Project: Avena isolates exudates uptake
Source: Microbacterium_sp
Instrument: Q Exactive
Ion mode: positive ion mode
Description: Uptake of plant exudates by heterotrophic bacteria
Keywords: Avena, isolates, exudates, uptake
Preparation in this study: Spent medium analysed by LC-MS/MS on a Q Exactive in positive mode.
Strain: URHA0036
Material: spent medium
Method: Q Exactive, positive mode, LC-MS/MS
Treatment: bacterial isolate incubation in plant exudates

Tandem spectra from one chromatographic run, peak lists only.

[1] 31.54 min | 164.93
62.983	10
67.003	4
119.020	24
123.045	4
137.029	5
142.035	71
160.047	9
164.931	100

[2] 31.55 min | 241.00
62.972	15
100.913	18
200.873	18
213.994	100
223.978	44
232.004	97

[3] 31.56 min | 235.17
57.071	2
62.933	1
112.074	2
128.954	14
144.994	9
179.108	3
235.170	100

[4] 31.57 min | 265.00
107.979	2
135.129	2
223.978	41
241.988	100
256.005	31

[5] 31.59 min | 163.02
52.947	5
76.022	6
92.857	6
105.035	68
121.009	10
139.020	8
145.117	6
163.019	100

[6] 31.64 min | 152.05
58.066	12
59.074	17
123.844	1
152.048	100

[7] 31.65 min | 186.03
83.087	7
88.023	32
121.008	4
128.954	2
130.940	3
139.019	3
163.019	100
181.029	94

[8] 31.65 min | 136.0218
92.934	3
93.071	3
136.022	100

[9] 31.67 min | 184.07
60.082	15
73.079	7
80.872	7
86.097	100
125.001	45
166.051	12

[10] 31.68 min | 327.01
98.985	100
174.993	42
251.002	16

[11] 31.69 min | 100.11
55.055	45
56.966	30
59.061	25
71.953	22
83.051	7
83.086	100
100.113	34

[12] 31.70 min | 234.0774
104.040	6
112.074	30
121.123	4
128.954	47
144.994	85
167.138	5
205.122	6
212.886	6
234.078	100

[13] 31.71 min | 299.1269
130.939	44
153.014	7
162.140	4
187.002	100
243.065	15

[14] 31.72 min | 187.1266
83.086	17
88.022	100
89.026	2
105.049	6
128.954	4
130.939	3
142.069	6
163.019	26
164.022	3
181.029	34
182.033	3
187.127	97

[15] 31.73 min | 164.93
62.983	12
72.046	5
119.020	27
142.036	78
160.046	18
164.931	100

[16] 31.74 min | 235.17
57.071	1
75.989	1
92.913	2
112.095	1
128.954	16
144.994	13
160.807	2
179.107	3
200.835	2
235.170	100

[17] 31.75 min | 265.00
130.931	2
145.146	3
164.032	2
223.977	47
230.249	2
241.988	100
256.003	32

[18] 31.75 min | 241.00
83.871	22
213.993	96
223.978	29
232.005	100

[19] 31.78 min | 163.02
59.912	5
105.034	63
110.111	5
136.950	6
139.019	10
163.019	100

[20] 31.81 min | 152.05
51.057	1
54.080	1
58.066	11
59.074	20
60.005	1
152.048	100

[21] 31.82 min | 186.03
83.087	3
88.022	29
121.008	2
130.939	2
139.018	3
163.019	100
181.029	97

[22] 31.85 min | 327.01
98.985	100
104.062	2
174.993	51
200.042	2
231.022	3
251.000	20
304.898	3
306.743	3

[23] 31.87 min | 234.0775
60.989	4
80.053	3
112.074	25
128.954	31
144.994	88
149.060	8
205.123	8
221.010	4
234.077	100

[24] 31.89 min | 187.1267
83.087	15
88.022	100
105.049	3
130.939	6
142.069	3
163.019	26
164.022	6
181.029	32
187.127	92

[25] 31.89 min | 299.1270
130.939	50
153.014	15
187.002	100
243.065	10
244.753	4

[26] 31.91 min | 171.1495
55.055	2
72.045	24
83.087	6
89.072	54
114.962	2
171.150	100

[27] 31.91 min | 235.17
57.071	2
69.913	1
112.074	2
128.954	16
144.994	10
179.108	3
190.822	2
218.874	2
235.170	100

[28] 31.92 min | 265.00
123.161	2
223.978	36
241.988	100
244.144	3
256.005	31

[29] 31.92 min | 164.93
62.983	13
67.973	5
119.020	28
125.935	6
136.069	6
137.030	8
142.035	86
150.880	6
160.046	10
164.931	100

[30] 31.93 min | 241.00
185.191	15
201.173	16
213.994	100
232.003	36
